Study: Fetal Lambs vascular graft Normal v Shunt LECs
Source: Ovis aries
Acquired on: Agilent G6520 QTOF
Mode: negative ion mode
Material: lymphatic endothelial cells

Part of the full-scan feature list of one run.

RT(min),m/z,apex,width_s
28.65,175.069,1.6e4,16
28.74,171.157,2.6e3,17
28.77,154.963,9.9e3,13
28.77,474.883,6.0e3,7
28.79,172.975,1.3e4,10
28.79,265.173,8.4e3,6
28.84,157.139,6.9e3,9
29.15,154.969,9.9e3,20
29.15,474.898,5.6e3,12
29.22,175.066,1.6e4,12
29.22,265.182,9.1e3,11
29.22,396.911,5.8e3,29
29.22,232.954,4.1e3,11
29.25,172.979,1.1e4,27
29.27,336.938,4.5e3,12
29.30,175.063,1.5e4,9
29.32,207.096,7.3e3,12
29.34,157.142,7.1e3,20
29.35,283.295,3.8e3,9
29.35,171.158,2.8e3,9
29.39,143.123,2.4e3,22
29.50,255.265,7.7e3,12
29.54,136.953,2.7e3,13
29.55,154.966,8.5e3,10
29.55,232.950,3.9e3,6
29.57,248.998,1.8e4,6
29.79,175.066,1.6e4,20
29.80,207.096,6.8e3,20
29.90,265.180,1.1e4,11
29.90,336.937,3.5e3,11
29.94,249.003,1.7e4,20
29.94,207.091,7.3e3,11
29.94,136.953,2.4e3,7
29.95,143.127,2.5e3,20
30.00,172.981,1.0e4,14
30.02,154.963,8.5e3,11
30.02,283.291,4.3e3,11
30.17,154.967,7.6e3,8
30.19,255.263,8.3e3,8
30.19,232.953,3.6e3,8
30.20,157.143,6.8e3,12
30.20,474.896,3.8e3,7
30.30,336.935,3.6e3,12
30.35,154.969,7.5e3,14
30.45,265.180,7.6e3,11
30.45,207.097,7.2e3,11
30.45,232.953,4.0e3,11
30.45,474.897,3.8e3,11
30.49,283.301,4.0e3,8
30.52,255.266,8.1e3,10
30.59,255.262,8.2e3,13
30.60,172.980,9.0e3,22
30.67,157.144,7.3e3,20
30.70,175.065,1.6e4,22
30.75,154.963,6.9e3,5
30.79,474.883,3.2e3,5
30.84,143.127,2.5e3,32
30.92,172.976,9.4e3,9
30.92,232.947,3.7e3,7
30.95,283.293,4.3e3,7
31.30,207.091,6.8e3,7
31.30,283.293,4.6e3,7
31.30,143.123,2.5e3,7
31.32,248.998,1.9e4,7
31.34,154.964,6.8e3,7
31.59,283.294,4.1e3,10
31.62,171.157,2.4e3,12
31.64,176.063,2.6e3,7
31.65,175.062,1.6e4,12
31.67,232.954,3.3e3,10
31.70,143.125,2.6e3,11
31.90,175.062,1.6e4,10
31.90,207.092,7.7e3,6
31.90,157.141,7.2e3,10
31.90,474.890,2.4e3,6
31.95,143.126,2.5e3,6
32.15,265.176,3.7e3,6
32.17,175.063,1.6e4,8
32.17,157.141,7.5e3,8
32.17,172.977,7.3e3,7
32.17,171.158,3.2e3,27
32.27,154.967,6.3e3,19
32.27,336.939,2.4e3,8
32.30,157.144,6.8e3,6
32.30,265.181,3.2e3,8
32.34,396.911,2.8e3,12
32.35,249.003,2.0e4,12
32.35,255.266,8.0e3,12
32.35,172.981,7.8e3,19
32.39,232.953,3.2e3,7
32.40,171.163,2.6e3,13
32.42,157.141,7.9e3,8
32.42,171.159,2.4e3,8
32.62,175.071,1.5e4,8
32.62,143.131,2.4e3,8
32.95,143.124,2.6e3,11
32.99,154.965,6.0e3,12
33.00,232.952,3.1e3,21
33.10,249.000,2.1e4,10
33.10,172.979,7.5e3,21
33.12,265.180,3.3e3,16
33.12,336.936,2.3e3,16
33.15,175.065,1.7e4,16
33.15,171.159,2.5e3,20
33.20,283.301,4.2e3,6
33.29,157.132,6.5e3,10
33.29,171.147,2.5e3,10
33.65,265.181,3.4e3,10
33.70,172.978,7.4e3,14
33.70,154.967,5.5e3,14
33.74,232.952,3.3e3,14
33.92,143.120,2.9e3,10
34.30,172.977,6.3e3,9
34.55,175.053,1.5e4,11
34.55,171.147,2.5e3,11
34.55,265.161,2.4e3,9
34.59,175.063,1.5e4,6
34.60,172.967,6.5e3,11
34.64,157.132,7.1e3,11
34.70,143.115,2.7e3,11
